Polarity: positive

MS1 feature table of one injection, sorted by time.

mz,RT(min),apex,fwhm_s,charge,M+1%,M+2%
520.014,5.19,7.4e1,3,-,-,-
438.057,5.19,7.3e1,4,-,-,-
204.091,5.20,7.3e1,4,-,-,-
238.093,5.20,7.0e1,4,-,-,-
385.151,5.20,6.4e1,3,-,-,-
420.056,5.20,5.4e1,3,-,-,-
502.046,5.20,3.6e1,4,-,-,-
453.050,5.20,3.5e1,4,-,-,-
209.155,5.21,6.1e1,4,-,-,-
371.200,5.22,4.3e1,3,-,-,-
149.045,5.25,5.9e1,4,-,-,-
182.972,5.29,3.5e1,5,-,-,-
335.055,5.29,3.4e1,5,-,-,-
747.302,5.30,8.4e1,4,1,43,-
154.992,5.31,4.9e1,12,-,-,-
839.312,5.34,1.2e2,4,1,41,13
823.314,5.34,7.1e1,3,-,-,-
541.179,5.38,6.8e1,4,-,-,-
171.996,5.39,3.4e1,3,-,-,-
502.161,5.40,7.6e1,4,-,-,-
207.064,5.41,8.9e1,4,-,-,-
624.212,5.41,7.6e1,4,1,32,-
638.217,5.41,4.9e1,2,-,-,-
559.138,5.41,4.8e1,4,-,-,-
1202.360,5.42,1.3e2,2,-,-,-
465.087,5.42,9.0e1,4,-,-,-
186.957,5.42,8.4e1,13,-,-,-
615.152,5.42,4.3e1,3,-,-,-
159.967,5.42,3.5e1,13,-,-,-
1203.349,5.43,6.8e1,3,1,51,-
692.092,5.43,5.2e1,3,1,66,26
102.014,5.45,5.1e1,31,-,-,-
154.988,5.49,4.3e1,6,-,-,-
130.008,5.51,6.9e1,5,-,-,-
128.953,5.52,9.5e1,57,-,-,-
102.013,5.52,4.4e1,4,-,-,-
154.991,5.60,4.6e1,13,-,-,-
186.960,5.62,8.5e1,11,-,-,-
102.015,5.66,5.4e1,20,-,-,-
111.984,5.68,4.1e1,11,-,-,-
202.126,5.69,1.1e2,4,-,-,-
575.155,5.69,7.9e1,4,-,-,-
143.041,5.70,3.7e1,22,-,-,-
646.082,5.74,3.4e1,4,-,-,-
141.963,5.75,8.2e1,8,-,-,-
841.284,5.75,4.5e1,3,-,-,-
592.169,5.76,7.6e1,5,1,33,-
309.225,5.76,4.8e1,7,-,-,-
747.305,5.78,5.7e1,4,1,44,-
186.958,5.79,1.1e2,13,-,-,-
154.991,5.79,4.8e1,5,-,-,-
111.983,5.81,4.5e1,8,-,-,-
186.957,5.84,8.6e1,8,-,-,-
531.030,5.88,7.0e1,7,-,-,-
891.245,5.88,5.8e1,2,-,-,-
414.157,5.89,1.5e2,7,-,-,-
478.113,5.89,1.3e2,5,1,26,26
524.122,5.89,1.1e2,5,1,35,-
766.115,5.89,9.2e1,3,-,-,-
892.276,5.89,6.0e1,5,-,-,-
979.169,5.89,5.7e1,4,-,-,-
139.132,5.89,5.1e1,5,-,-,-
955.212,5.89,1.3e2,3,1,35,42
536.031,5.89,8.4e1,5,1,35,23
420.141,5.89,6.5e1,5,-,-,-
449.070,5.89,5.4e1,5,1,34,-
1009.132,5.89,5.4e1,4,1,72,54
380.147,5.89,4.9e1,8,-,-,-
423.127,5.89,4.6e1,5,-,-,-
592.177,5.89,4.4e1,5,-,-,-
1352.348,5.89,4.3e1,3,1,72,-
121.101,5.89,4.3e1,5,-,-,-
879.245,5.89,3.8e1,4,-,-,-
929.178,5.89,3.8e1,3,-,-,-
502.071,5.90,9.7e1,6,-,-,-
516.062,5.90,6.9e1,6,-,-,-
454.081,5.90,5.8e1,3,-,-,-
582.009,5.90,3.5e1,4,-,-,-
837.329,5.90,3.3e1,5,-,-,-
252.108,5.91,1.4e2,7,-,-,-
434.069,5.91,1.3e2,6,-,-,-
766.125,5.91,8.9e1,2,1,50,39
170.100,5.91,5.0e1,7,-,-,-
1026.142,5.91,4.4e1,4,-,-,-
219.109,5.91,4.1e1,6,-,-,-
415.161,5.91,3.7e1,6,-,-,-
186.961,5.92,6.3e1,3,-,-,-
474.154,5.92,4.1e1,4,-,-,-
169.978,6.11,3.3e1,10,-,-,-
154.990,6.13,4.6e1,20,-,-,-
182.978,6.13,3.9e1,6,-,-,-
575.166,6.17,1.2e2,13,1,33,-
112.017,6.17,4.1e1,24,-,-,-
111.984,6.21,3.9e1,25,-,-,-
143.041,6.21,3.7e1,20,-,-,-
154.992,6.24,5.0e1,6,-,-,-
182.975,6.24,4.6e1,6,-,-,-
154.990,6.31,4.9e1,14,-,-,-
677.261,6.32,3.7e1,5,-,-,-
543.196,6.33,1.5e2,7,1,32,-
596.105,6.33,4.4e1,4,-,-,-
597.113,6.33,3.4e1,5,-,-,-
525.186,6.34,5.6e1,5,-,-,-
112.016,6.35,3.8e1,3,-,-,-
146.065,6.42,8.1e1,5,-,-,-
369.118,6.46,6.1e1,6,-,-,-
102.014,6.47,5.3e1,33,-,-,-
369.112,6.49,4.1e1,4,-,-,-
141.961,6.50,8.1e1,41,-,-,-
143.041,6.55,3.3e1,19,-,-,-
154.991,6.57,5.2e1,14,-,-,-
156.977,6.58,3.3e1,4,-,-,-
111.984,6.59,4.0e1,16,-,-,-
182.983,6.59,3.7e1,5,-,-,-
186.958,6.72,1.0e2,53,-,-,-
102.014,6.77,5.6e1,37,-,-,-
130.968,6.84,1.2e2,232,-,-,-
159.967,6.86,3.9e1,18,-,-,-
128.953,6.88,1.0e2,287,-,-,-
154.990,6.88,5.5e1,6,-,-,-
111.986,6.91,4.4e1,19,-,-,-
156.973,6.92,3.3e1,11,-,-,-
141.961,7.02,8.1e1,48,-,-,-
156.969,7.03,3.6e1,13,-,-,-
171.994,7.04,3.3e1,10,-,-,-
143.041,7.09,3.4e1,16,-,-,-
158.004,7.10,1.3e2,204,-,-,-
182.977,7.12,4.8e1,12,-,-,-
111.983,7.12,3.6e1,11,-,-,-
111.987,7.19,3.6e1,7,-,-,-
102.015,7.20,5.5e1,8,-,-,-
143.040,7.20,3.3e1,3,-,-,-
102.018,7.31,4.7e1,6,-,-,-
226.177,7.32,4.7e1,6,-,-,-
111.984,7.37,4.2e1,10,-,-,-
182.976,7.37,4.1e1,6,-,-,-
182.978,7.53,4.4e1,3,-,-,-
186.958,7.54,1.1e2,46,-,-,-
102.015,7.57,4.9e1,33,-,-,-
156.972,7.59,3.4e1,9,-,-,-
111.986,7.60,5.0e1,19,-,-,-
143.041,7.62,3.5e1,24,-,-,-
169.979,7.86,3.8e1,32,-,-,-
102.016,7.86,4.8e1,6,-,-,-
159.966,7.88,3.6e1,4,-,-,-
518.094,7.99,4.2e1,4,-,-,-
482.219,8.00,4.8e1,3,-,-,-
111.985,8.09,4.5e1,31,-,-,-
186.958,8.10,1.2e2,92,-,-,-
184.984,8.14,3.3e1,4,-,-,-
130.010,8.18,8.6e1,310,-,-,-
228.197,8.20,7.6e1,11,-,-,-
141.962,8.21,9.3e1,54,-,-,-
159.967,8.27,4.1e1,23,-,-,-
154.991,8.28,5.6e1,19,-,-,-
102.016,8.29,5.4e1,13,-,-,-
111.985,8.30,4.3e1,14,-,-,-
143.042,8.34,3.4e1,35,-,-,-
141.962,8.39,8.0e1,52,-,-,-
102.013,8.39,3.8e1,9,-,-,-
154.990,8.49,5.1e1,7,-,-,-
169.980,8.51,3.5e1,10,-,-,-
159.967,8.63,4.0e1,32,-,-,-
111.983,8.67,4.6e1,10,-,-,-
156.969,8.73,3.4e1,8,-,-,-
154.990,8.76,5.2e1,23,-,-,-
102.015,8.78,5.3e1,27,-,-,-
281.101,8.96,8.4e1,10,-,-,-
455.211,8.96,4.5e1,7,-,-,-
432.230,8.96,1.4e2,20,1,32,6
425.129,8.96,8.9e1,21,-,-,-
369.165,8.96,8.0e1,9,1,28,-
488.253,8.96,7.1e1,9,-,-,-
487.092,8.96,6.3e1,8,-,-,-
147.064,8.96,4.3e1,12,-,-,-
827.245,8.96,4.1e1,6,-,-,-
466.212,8.97,1.4e2,12,-,-,-
366.036,8.97,3.8e1,11,1,39,-
440.081,8.97,3.7e1,5,-,-,-
409.156,8.98,9.7e1,27,-,-,-
419.219,8.98,9.0e1,25,-,-,-
169.982,8.98,3.4e1,19,-,-,-
369.170,9.02,6.8e1,7,-,-,-
475.242,9.02,5.3e1,10,-,-,-
288.289,9.05,3.9e1,9,-,-,-
455.204,9.06,3.7e1,5,-,-,-
433.238,9.07,3.8e1,15,-,-,-
281.099,9.10,4.7e1,16,-,-,-
389.182,9.12,7.3e1,14,-,-,-
486.089,9.12,7.2e1,16,-,-,-
790.352,9.18,5.9e1,6,-,-,-
154.990,9.20,5.3e1,15,-,-,-
487.099,9.23,3.4e1,9,-,-,-
466.217,9.24,5.8e1,7,-,-,-
288.288,9.28,8.3e1,30,1,27,-
267.118,9.28,6.6e1,6,-,-,-
389.188,9.30,5.5e1,6,-,-,-
432.232,9.32,9.4e1,6,1,31,-
466.212,9.33,6.0e1,5,-,-,-
474.242,9.34,9.4e1,3,-,-,-
